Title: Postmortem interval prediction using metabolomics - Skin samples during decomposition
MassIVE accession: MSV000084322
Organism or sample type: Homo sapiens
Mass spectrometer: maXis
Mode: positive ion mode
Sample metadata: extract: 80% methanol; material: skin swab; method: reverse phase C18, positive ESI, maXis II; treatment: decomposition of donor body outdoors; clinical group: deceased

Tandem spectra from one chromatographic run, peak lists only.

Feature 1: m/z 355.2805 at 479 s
355.2799:100 353.2716:7 337.3301:6 332.2962:21 331.3097:29 317.2771:9 313.2922:9 293.2826:9 279.2373:5 254.2907:12 239.2156:12 222.0559:6 181.1591:15 179.1254:11 153.1295:10 127.0966:8 124.1116:9

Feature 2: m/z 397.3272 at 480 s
397.3238:100 395.3645:7 395.2904:4 382.3204:3 363.2992:3 345.3287:2 339.0481:3 259.2340:4 244.0906:3 243.1681:4 229.1413:4 227.1778:3 199.1389:4 190.0443:3 181.0954:3 173.1225:3 173.0793:4 161.0647:2 159.1169:4 121.0980:4 113.1364:3 105.0423:4

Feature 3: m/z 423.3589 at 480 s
423.3596:100 421.3448:62 405.3591:27 369.1917:17 367.1642:15 340.2741:15 311.1224:19 285.2079:21 269.2228:21 257.2318:15 243.1926:19 237.0449:21 231.2017:16 219.1416:17 190.1674:18 189.0912:17 187.1406:15 180.9976:29 159.1156:25 119.0845:17 96.0878:18 95.0899:19

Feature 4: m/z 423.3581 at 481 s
421.3279:28 405.3587:27 367.1707:27 327.2722:31 295.1201:29 283.2439:34 273.2180:27 270.2314:38 269.2228:44 245.2245:56 237.0549:27 229.1927:52 225.1650:29 213.1643:43 203.1796:48 203.1422:35 188.7922:30 187.1056:34 180.9931:100 180.9696:36 177.1583:49 161.1286:30

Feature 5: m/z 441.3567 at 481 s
441.3563:100 439.3723:34 439.3163:39 425.3370:28 424.3285:15 326.2773:12 301.2180:13 281.1756:12 279.2633:14 255.1876:12 255.1529:14 233.1502:11 229.1634:11 213.1482:11 211.1499:14 201.0722:14 195.1803:14 187.0764:14 185.1524:11 181.1158:11 151.0880:14 101.0542:11

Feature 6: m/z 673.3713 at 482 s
673.3687:100 671.4624:9 670.9365:17 670.4353:18 670.3445:9 669.9050:10 617.3284:18 543.2252:15 532.3960:10 505.3362:11 503.3262:13 488.1751:10 471.2180:9 408.1973:10 407.2054:13 407.1718:12 387.1145:10 340.1091:14 302.1933:12 273.1584:10 230.1772:10 173.0502:9

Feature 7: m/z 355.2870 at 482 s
353.3067:100 353.2643:22 350.2990:71 349.2896:58 337.2431:40 332.3106:76 331.2856:67 320.2929:55 310.2809:35 279.2424:53 279.2080:40 263.0750:43 233.0724:66 195.1878:40 190.0790:36 183.1442:32 183.0951:12 176.9352:46 109.1019:48

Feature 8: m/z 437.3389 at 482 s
437.3435:100 435.2272:1 421.3699:2 419.3983:2 419.2996:2 417.3334:2 305.2318:1 291.2130:2 285.2215:2 285.1883:2 251.1378:1 246.1584:2 239.1477:2 227.1055:2 215.1176:2 213.0882:2 192.1438:2 188.1119:2 183.1189:2 162.9512:1 156.0915:1 109.1015:2

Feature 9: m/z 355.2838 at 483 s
355.2874:100 353.3039:79 353.2651:11 353.1423:11 350.3229:10 337.2155:13 333.3105:6 331.3044:6 331.2549:23 319.3259:11 313.3043:11 291.2478:9 284.2497:16 279.2169:14 279.1205:10 251.2207:9 207.1584:13 179.0719:14 167.1435:9 165.1252:14 137.1274:11

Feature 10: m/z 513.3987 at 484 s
513.4027:100 511.3763:49 511.3445:26 453.3687:22 433.0039:28 425.4019:20 409.3022:21 324.2569:25 297.2422:27 263.2088:29 261.0941:21 215.1800:21 203.1768:80 201.1661:22 195.0130:28 192.1768:20 191.1768:71 190.1632:24 189.1623:48 135.0790:27 110.1036:20 101.1052:27

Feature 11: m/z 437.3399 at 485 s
437.3405:100 435.3174:2 421.3470:3 419.3371:3 410.3191:1 385.2842:2 375.3008:1 305.2249:1 281.2198:1 266.1806:2 237.1621:1 229.1584:2 215.1476:2 189.1236:1 187.1212:2 185.1257:2 169.1227:1 159.1155:1 157.1049:1 147.1249:2 109.0991:1 95.0549:1

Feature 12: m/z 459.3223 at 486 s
459.3230:100 457.3588:14 457.3004:4 439.3598:8 411.3471:4 344.2619:2 279.2419:2 275.2728:2 269.1437:2 243.2176:5 229.1735:2 221.1348:2 189.1695:2 177.1538:2 177.1348:2 171.1228:2 171.0945:2 165.0739:2 135.1169:2 133.1006:2 109.0911:2 83.0502:2

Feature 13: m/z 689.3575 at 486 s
689.3568:100 687.5106:9 687.4505:19 687.4191:10 686.9541:20 686.5051:9 686.4410:14 679.4184:11 563.3770:10 505.3116:11 497.2755:12 480.2619:8 479.2525:19 423.2021:10 389.2498:18 313.2018:12 215.0170:9 187.0229:8 178.9989:8 175.1329:21 137.1043:9 117.0910:22

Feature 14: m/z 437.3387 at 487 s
437.3393:100 435.3308:4 422.3291:3 421.3843:3 421.3398:4 420.3359:3 419.3391:3 419.2208:4 401.3950:3 401.2498:3 369.2756:3 342.3288:4 287.2390:3 267.1780:2 266.1602:3 260.1684:4 235.1544:3 191.1717:3 175.1337:3 161.1305:2 159.1172:4 137.0864:4

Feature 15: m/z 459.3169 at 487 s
459.3226:100 457.3630:70 443.3635:18 440.3620:9 439.3582:20 439.3181:9 429.2935:8 411.3753:7 381.3163:8 337.2715:14 315.2492:11 303.2287:9 275.2383:8 255.2161:8 243.2229:9 212.1483:8 176.1468:8 173.1306:8 167.1176:7 151.1152:11 137.1301:9 119.0704:7

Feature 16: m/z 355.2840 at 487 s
353.3138:46 353.2726:33 353.2418:48 353.1855:51 338.3357:57 332.2649:57 331.2967:65 317.8322:21 313.2924:100 291.2372:43 269.2492:40 253.2513:63 253.2140:68 251.1743:57 234.0796:68 232.2164:61 220.1887:63 189.1639:48 173.1008:69 93.0681:79

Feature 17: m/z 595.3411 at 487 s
595.3444:100 593.3093:21 592.4848:19 592.3892:19 576.4183:18 501.2866:20 468.3629:31 435.3066:27 405.3708:18 352.1890:20 345.2822:16 312.2009:25 311.2764:19 293.1823:23 279.2254:17 261.0537:32 237.2485:22 234.1366:36 195.0968:16 191.1107:19 189.1148:25 175.0850:16

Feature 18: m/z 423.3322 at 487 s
421.3511:78 421.1548:30 407.3621:42 406.3205:33 405.3543:51 405.3026:30 296.2524:39 293.1044:48 269.2320:62 245.1798:40 243.1960:35 237.1551:29 237.0573:50 221.2072:34 205.1742:31 199.0065:34 191.1696:33 180.9927:100 167.1050:35 163.1477:83 152.9843:37 117.0636:39

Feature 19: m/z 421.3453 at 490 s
419.3226:49 404.3434:44 393.2656:49 353.2931:65 311.1106:43 293.1240:81 284.2392:89 283.2420:100 271.2358:67 229.2040:44 229.1472:47 205.1350:48 177.1147:73 175.1579:45 175.0719:45 166.1284:51 145.1015:53 134.9756:51 122.1006:45 111.1165:42 95.0886:43 95.0561:48

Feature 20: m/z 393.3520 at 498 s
393.3482:100 391.2998:30 377.3173:17 309.2652:16 295.2393:53 293.2840:18 281.2101:22 275.2753:35 253.2001:25 253.1627:23 251.1850:19 225.1520:16 221.2043:32 189.1674:28 165.1190:17 164.1491:35 145.0938:25 139.1482:25 123.1191:21 97.0976:23 93.0692:54 83.0877:27

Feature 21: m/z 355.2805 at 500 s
355.2805:100 353.3232:14 312.3357:11 301.1632:11 279.2093:11 187.0510:3 169.0845:12 105.0702:17 101.0956:16

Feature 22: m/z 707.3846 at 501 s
707.3906:100 705.4807:12 705.4425:11 704.4091:10 520.3623:10 483.3483:9 365.1318:41 338.1073:13 337.0998:16 337.0675:18 336.2616:9 309.2168:15 262.1856:13 233.1734:35 221.1186:10 175.1320:45 117.0919:31 117.0726:10 115.0725:21 101.0916:10 100.0825:9 99.0773:10

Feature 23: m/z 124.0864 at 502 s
124.0859:100 124.0569:12 123.0959:15

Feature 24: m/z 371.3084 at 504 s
369.3002:30 369.2038:10 356.3375:12 342.2231:15 260.2003:13 259.1873:17 259.1477:11 257.2307:7 243.1198:11 241.1739:30 216.1877:10 213.1744:12 201.1281:9 159.1173:9 148.0700:16 147.0649:100 129.0535:34 129.0431:36 111.0725:20 101.0561:22

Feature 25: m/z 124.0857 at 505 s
124.0884:100 115.8350:4

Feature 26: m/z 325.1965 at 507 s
325.1957:100 268.1285:7 256.2486:11 229.1983:10 229.1449:7 139.0054:7

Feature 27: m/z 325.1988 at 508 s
323.2997:65 269.2188:53 239.1661:48 211.0792:61 124.0810:44 97.0919:100 83.0869:88

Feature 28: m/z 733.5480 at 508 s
733.5386:100 731.5891:3 731.5085:3 731.4711:5 569.4734:5 483.3513:4 425.3111:3 367.2555:4 347.2472:4 291.2193:3 251.1965:3 234.1876:3 233.1775:9 233.1479:4 217.1895:3 204.1324:3 175.1322:10 157.1272:5 117.0931:9 115.0736:5 101.0965:5 99.0731:3

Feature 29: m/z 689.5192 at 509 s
689.5178:100 687.4595:2 686.4365:3 613.1979:2 483.3385:2 483.2327:3 427.1521:2 315.0354:5 299.0334:2 297.0244:5 295.2269:2 295.1573:2 283.0096:1 269.0302:4 268.0166:2 233.1842:3 223.0316:2 221.0090:2 205.1503:2 204.1740:2 165.0927:2 133.0898:2

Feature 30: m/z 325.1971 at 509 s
325.1951:100 269.1342:13 267.0982:6 256.2395:6 247.1277:4 227.1130:7 223.1276:9 213.1711:8 213.0463:8 137.1591:2 123.1167:2

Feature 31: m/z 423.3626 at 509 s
421.3735:52 421.2610:45 407.2925:48 405.3516:52 403.3585:92 369.2031:43 367.1935:50 328.2708:52 327.2626:67 316.2617:46 309.2468:47 273.2022:43 255.1907:49 199.1420:55 191.1748:74 180.9911:100 163.1462:55 162.9828:73 139.0376:44 121.0963:57 107.0883:44 83.0895:42

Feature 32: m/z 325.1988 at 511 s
325.2009:100 323.2914:7 298.0554:11 263.1841:9 252.1026:4 185.1303:5

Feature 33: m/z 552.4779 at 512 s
550.6558:9 537.4622:8 536.4630:28 536.3508:18 535.4532:100 491.3929:11 491.3604:14 430.4156:7 415.9975:8 411.3437:9 341.3588:11 295.2161:15 283.1762:39 278.2059:8 277.2131:12 239.1601:8 233.1209:8 179.1369:11 177.1118:17 159.1038:9 103.0686:9 87.0476:7

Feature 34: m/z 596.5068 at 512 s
579.4932:16 579.4263:12 578.5095:9 577.4675:16 577.4229:9 535.4646:10 424.3505:24 424.3103:10 423.3634:100 423.3352:33 327.1971:12 297.2356:28 293.2387:13 279.2361:18 276.1485:8 259.2115:9 233.2187:12 229.1920:14 189.1521:9 183.1272:12 140.1244:8 133.0866:20

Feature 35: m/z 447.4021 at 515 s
447.3968:100 445.3602:6 445.2348:18 430.3071:3 399.3862:4 385.3713:4 347.2124:3 341.3330:3 298.3071:3 267.2567:4 259.0371:6 197.1255:5 196.1117:6 195.1201:92 195.0626:5 189.1244:3 177.1141:28 165.0920:3 133.0835:18 113.1363:5 107.0720:6 89.0567:16

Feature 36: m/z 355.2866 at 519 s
355.2879:100 353.2884:9 353.2632:13 337.3487:9 295.3091:5 255.2027:13 225.1434:11 202.1217:12 159.0939:10 111.0748:19 110.1017:15 101.0552:14

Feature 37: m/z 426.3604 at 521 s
426.3625:100 424.2390:18 407.3586:31 406.3066:14 369.3342:15 289.2903:13 243.1969:15 225.1268:14 223.1340:15 222.1978:16 217.0361:14 209.2265:24 205.1909:25 181.1198:15 169.1284:15 165.1317:15 163.1332:13 139.1442:17 124.0887:20 114.1147:19 105.0713:16 83.0837:14

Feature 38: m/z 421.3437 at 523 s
421.3415:73 403.3846:15 403.3409:9 299.2237:7 293.1651:16 293.1288:7 237.0488:7 218.1582:19 218.1257:8 217.1586:100 215.1808:9 203.1774:8 199.1464:10 191.1791:11 180.9879:23 175.1525:28 173.1296:9 170.1096:8 167.0351:11 161.0841:9 149.0234:27 127.1477:24

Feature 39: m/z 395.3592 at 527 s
393.3610:51 393.3191:100 356.3486:52 351.1557:52 321.3202:48 283.2381:52 275.2543:49 268.1900:57 239.2405:54 239.1724:48 205.1811:63 199.1017:49 163.0602:48 159.1204:57 157.1245:48 157.0949:54 139.1062:45 137.1306:58 131.0834:84 127.0398:51 117.0685:54 105.0742:52

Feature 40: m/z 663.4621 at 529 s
661.4673:29 649.5124:14 609.4097:22 608.3860:28 607.3862:27 607.3574:16 552.3406:50 551.3289:72 551.2629:24 496.2693:44 495.2559:100 440.2215:25 439.1961:55 401.1391:15 385.1504:15 384.1256:14 383.1306:76 327.0744:67 307.1053:17 249.1340:15 221.1177:20 95.0707:17

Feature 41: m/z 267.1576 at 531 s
267.1552:100 250.2157:13 222.9943:4 156.1876:11 149.1009:16

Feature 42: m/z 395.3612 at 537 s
395.3671:100 393.3560:10 393.2221:13 378.2970:11 359.2673:12 327.3037:14 327.2604:12 315.1824:11 312.2748:12 288.2557:11 255.2029:10 253.1140:12 215.1677:15 195.0796:10 191.1718:13 187.1472:13 172.1192:12 171.1196:10 163.1485:14 146.1072:10 145.0984:9 109.1022:12

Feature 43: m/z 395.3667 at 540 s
395.3654:100 393.4131:22 393.3045:16 379.3917:14 336.3407:12 311.2625:13 255.1883:12 241.1720:18 219.2042:18 215.1474:13 211.1223:15 201.1316:17 199.1469:12 180.1690:17 173.1357:24 145.0971:33 134.1041:14 133.0991:22 119.0760:13 111.1197:12 109.1039:12 95.0792:13

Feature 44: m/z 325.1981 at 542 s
325.1996:100 323.1869:15 307.2408:6 282.9273:4 268.1439:4 241.1876:6 205.1899:7 199.1538:8 193.1130:6 176.1563:7

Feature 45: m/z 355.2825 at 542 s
353.3242:63 353.2737:100 337.3117:44 335.2654:96 268.2775:31 216.2033:16 201.1192:61 186.1825:94 161.1374:89 149.1353:86

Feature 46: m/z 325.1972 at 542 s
325.1960:100 323.3079:4 323.2142:4 322.7067:3 309.1956:9 309.1542:6 270.1134:5 267.1473:8 267.1064:6 241.0463:7 193.1286:7 167.1849:9 155.1133:6 137.0011:6 75.9436:5

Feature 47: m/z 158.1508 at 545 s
158.1511:100 133.2436:9

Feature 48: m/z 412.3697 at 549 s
412.3705:100 410.3727:22 410.2906:32 410.1866:14 397.3198:29 394.3822:29 392.3624:24 389.0027:15 273.2021:15 271.1687:32 262.2305:24 253.1927:25 171.0874:19 166.1579:16 161.1291:27 156.0912:23 148.0499:15 140.1597:27 135.1167:30 127.0651:26 119.0756:18 111.1078:22

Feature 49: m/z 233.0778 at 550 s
233.0769:100 213.1408:6 203.1049:8 190.8993:5 126.0597:4 124.0779:2

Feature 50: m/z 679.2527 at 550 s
676.4506:6 676.3685:5 660.4128:5 659.4865:5 459.2576:5 408.2996:7 405.3314:5 377.2220:6 366.1411:23 365.1351:100 365.0429:7 359.2217:6 339.2610:6 338.1113:16 338.0674:5 337.1048:60 337.0473:10 336.9695:8 333.2999:5 284.2382:7 267.1426:6 196.1260:6

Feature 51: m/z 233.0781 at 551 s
233.0742:100 123.8582:5

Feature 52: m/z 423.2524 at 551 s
421.3637:24 421.3268:22 367.1934:34 349.1765:34 349.1458:18 332.1405:12 293.1103:42 283.1867:10 281.2129:17 241.2020:14 237.0406:18 217.2026:10 199.9818:12 198.9957:21 189.1635:16 181.9902:16 180.9908:100 180.9551:11 162.9847:11 155.0799:10 97.1054:15 97.0866:10

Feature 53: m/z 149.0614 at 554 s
149.0632:100 105.0308:4

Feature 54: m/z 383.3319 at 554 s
381.3309:100 381.2373:29 381.0903:42 378.3366:38 365.2162:31 358.3599:29 349.1819:36 339.1800:32 299.2608:43 261.1006:29 255.2016:21 241.1927:40 241.1156:50 213.1579:50 201.1694:20 183.1394:36 176.1557:38 161.0887:44 111.1082:48 96.0770:53

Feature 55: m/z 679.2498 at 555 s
677.5218:5 677.4263:3 651.5560:3 495.2759:3 399.2080:3 375.1553:4 369.2455:4 366.1389:23 366.0558:4 365.1379:100 365.0234:5 338.1065:11 337.1031:44 337.0607:8 337.0355:4 283.2657:4 224.1075:3 179.1174:3 173.1160:4 165.0765:3 151.9428:4 115.1106:7

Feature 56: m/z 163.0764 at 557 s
105.0123:100

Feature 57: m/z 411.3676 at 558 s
409.3377:100 409.2365:19 395.3708:14 393.3448:11 391.3113:13 287.2451:8 269.1961:8 241.1713:9 231.2061:10 159.0808:23 149.0646:25 147.0656:25 135.1162:16 121.0622:23 119.0891:16 101.0553:24 95.0888:21 87.1010:21 81.0698:23

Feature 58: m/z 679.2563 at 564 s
677.5388:19 677.4625:6 676.6368:4 676.4827:5 380.2479:4 366.1377:18 365.1341:100 365.0882:16 338.1057:6 338.0882:7 337.1809:4 337.1027:50 337.0704:10 337.0329:6 309.3209:4 283.2612:5 271.2139:4 267.1230:4 265.2764:6 261.1032:4 177.1487:5 126.0529:4

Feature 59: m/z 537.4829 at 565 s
537.4893:100 535.4271:15 535.3611:11 518.4758:5 518.4324:5 311.2549:7 307.1635:7 300.2832:5 299.3104:9 282.2891:7 270.2550:6 263.2404:11 262.2520:6 255.1603:5 245.2261:8 180.9889:7 165.1373:7 147.1177:6 115.1126:5 107.0843:7 101.0802:5 95.0850:5

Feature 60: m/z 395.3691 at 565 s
393.2802:61 376.2523:48 337.1121:59 327.3067:48 311.2813:55 269.2205:70 255.2081:55 241.1874:35 221.2383:73 215.1794:48 213.1632:54 211.1416:87 199.1649:68 199.1454:63 195.1190:62 185.1074:100 169.0992:87 155.1767:65 151.1513:69 133.0970:83 132.0803:93 121.0988:68
